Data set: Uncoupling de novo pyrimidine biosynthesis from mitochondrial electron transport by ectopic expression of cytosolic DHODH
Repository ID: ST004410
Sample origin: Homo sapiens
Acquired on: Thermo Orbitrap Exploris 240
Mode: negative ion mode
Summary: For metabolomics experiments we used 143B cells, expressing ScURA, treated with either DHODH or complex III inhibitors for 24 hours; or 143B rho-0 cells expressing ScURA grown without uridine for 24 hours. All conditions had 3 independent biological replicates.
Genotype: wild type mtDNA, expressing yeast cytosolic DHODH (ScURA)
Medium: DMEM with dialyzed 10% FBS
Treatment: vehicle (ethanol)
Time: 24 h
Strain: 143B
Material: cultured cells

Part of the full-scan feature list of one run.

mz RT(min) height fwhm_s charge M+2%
60.993 0.39 4.2e8 3 1 -
60.992 0.44 4.1e6 10 - -
60.993 0.48 4.3e8 10 1 1
61.996 0.52 6.7e6 4 - -
60.993 0.61 4.3e8 8 - -
61.996 0.66 7.1e6 11 - -
60.993 0.70 4.2e8 7 - -
60.993 0.75 4.3e8 4 1 1
60.993 0.81 4.3e8 6 - -
60.993 0.86 4.2e8 6 - -
62.997 0.88 5.2e6 7 - -
60.993 0.92 4.2e8 4 1 -
60.993 0.96 4.3e8 3 1 -
60.993 1.08 4.3e8 11 - -
473.282 1.10 7.0e6 8 1 7
60.993 1.13 4.2e8 4 - -
792.540 1.13 2.3e6 14 1 14
818.555 1.13 1.9e6 14 1 -
60.993 1.18 4.3e8 4 1 -
283.264 1.19 2.1e7 21 - -
325.184 1.19 6.5e6 16 1 -
339.199 1.19 3.9e6 17 1 6
311.169 1.21 7.5e6 15 1 6
284.268 1.24 4.3e6 20 - -
281.249 1.24 3.6e6 15 - -
297.153 1.24 3.3e6 14 1 -
265.148 1.24 3.0e6 10 1 -
60.993 1.25 4.1e8 4 1 -
248.080 1.25 2.0e6 11 2 -
255.233 1.27 5.3e7 19 1 1
277.181 1.28 1.4e7 11 1 1
227.202 1.28 5.6e6 12 1 -
199.170 1.28 1.7e6 11 1 -
293.176 1.31 7.5e6 9 1 -
395.243 1.33 3.0e6 17 1 -
60.993 1.35 4.2e8 13 1 -
157.123 1.35 3.9e6 9 1 -
192.049 1.39 1.4e7 6 1 -
329.233 1.39 1.5e6 12 1 -
333.091 1.41 2.0e7 8 1 4
289.102 1.41 3.8e6 8 1 -
282.098 1.42 2.1e6 9 1 -
242.176 1.44 2.9e6 7 1 -
165.041 1.46 1.5e6 8 - -
228.160 1.50 2.0e6 6 1 -
171.103 1.52 2.9e6 7 1 -
129.056 1.55 1.4e7 3 - -
190.054 1.56 2.3e6 3 - -
60.993 1.58 4.2e8 3 1 -
218.103 1.61 2.9e6 3 - -
60.993 1.64 4.4e8 9 - -
218.103 1.67 9.2e6 5 1 -
60.993 1.70 4.1e8 4 1 1
60.993 1.72 4.3e8 6 1 1
60.993 1.76 4.2e8 8 1 -
166.054 1.80 2.7e6 58 1 -
61.996 1.81 6.8e6 7 - -
75.009 1.86 1.5e7 3 - -
60.993 1.87 4.2e8 7 1 -
75.009 1.92 5.7e7 4 - -
60.993 1.94 3.5e8 9 - -
60.993 2.05 3.5e8 8 1 -
75.009 2.09 1.0e8 10 1 1
60.993 2.17 3.2e8 4 - -
75.009 2.17 9.8e7 6 - -
75.009 2.19 9.3e7 5 - -
60.993 2.20 3.3e8 4 - -
75.009 2.22 9.2e7 7 1 -
62.997 2.23 4.3e6 20 - -
60.993 2.28 3.5e8 6 1 -
75.009 2.30 6.3e7 3 - -
60.993 2.33 3.5e8 4 1 1
75.009 2.38 4.2e7 6 - -
60.993 2.39 3.7e8 8 1 1
60.993 2.49 4.1e8 7 - -
115.040 2.49 1.7e6 6 - -
353.048 2.50 3.3e7 4 1 5
121.030 2.50 9.8e6 4 - -
237.124 2.50 4.7e6 6 1 -
373.129 2.50 3.1e6 3 - -
371.059 2.50 3.0e6 3 - -
101.061 2.50 2.7e6 56 - -
87.045 2.50 2.4e6 3 - -
129.056 2.50 2.1e6 3 - -
513.155 2.50 1.8e6 3 - -
62.997 2.55 5.1e6 7 - -
218.103 2.55 1.8e6 6 - -
61.996 2.56 7.0e6 8 - -
60.993 2.64 4.2e8 13 1 1
61.996 2.66 7.1e6 9 - -
60.993 2.70 4.1e8 7 1 -
218.103 2.70 1.2e7 7 - -
60.993 2.74 4.2e8 4 1 -
87.009 2.74 2.7e6 6 - -
218.103 2.78 2.8e7 5 - -
60.993 2.81 4.3e8 14 - -
218.103 2.83 3.5e7 8 1 1
437.214 2.84 7.5e6 10 1 -
89.024 2.86 2.2e6 6 - -
61.996 2.89 7.2e6 8 - -
